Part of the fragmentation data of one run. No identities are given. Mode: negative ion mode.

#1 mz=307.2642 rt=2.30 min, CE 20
152.0487(100)

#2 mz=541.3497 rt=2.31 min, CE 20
135.0353(2), 135.0469(8), 136.0536(3), 162.0655(3), 174.0648(4), 175.0687(9), 258.1602(100), 259.1671(17), 264.2578(2), 300.8322(3), 302.1579(41), 302.2696(4), 303.1511(10), 303.1810(7)

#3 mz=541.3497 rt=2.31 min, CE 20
135.0465(6), 174.0751(14), 175.0765(3), 189.0913(8), 258.1585(100), 259.1620(13), 259.1794(4), 302.1485(45), 303.1434(3), 304.1502(4), 304.1644(3)

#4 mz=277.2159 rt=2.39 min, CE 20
197.2170(17), 277.2124(100)

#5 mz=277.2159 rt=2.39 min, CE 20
170.0579(100), 205.1969(90)

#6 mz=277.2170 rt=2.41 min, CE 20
122.1231(35), 167.8668(40), 207.8561(100)

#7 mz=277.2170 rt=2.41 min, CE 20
127.4867(100), 277.2129(66)

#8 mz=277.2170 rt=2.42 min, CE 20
158.8951(100)

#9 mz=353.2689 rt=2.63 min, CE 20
247.0284(31), 289.2943(23), 293.2679(100), 297.1022(44), 309.2758(22)

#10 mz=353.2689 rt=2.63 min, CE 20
161.8876(95), 265.2611(100)

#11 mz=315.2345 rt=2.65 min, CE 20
135.0398(22), 145.8130(47), 147.0449(64), 167.0648(23), 202.0927(23), 213.0764(52), 250.7461(22), 272.2334(100), 281.9000(22)

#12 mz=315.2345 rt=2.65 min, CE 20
146.0319(83), 167.8890(100), 218.0336(78), 299.1573(100)

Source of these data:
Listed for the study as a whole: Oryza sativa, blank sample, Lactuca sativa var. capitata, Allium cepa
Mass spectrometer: Waters Xevo G2 Q-Tof
Sample: tissue: leaf, stem; organism: Lindera praecox
Dataset: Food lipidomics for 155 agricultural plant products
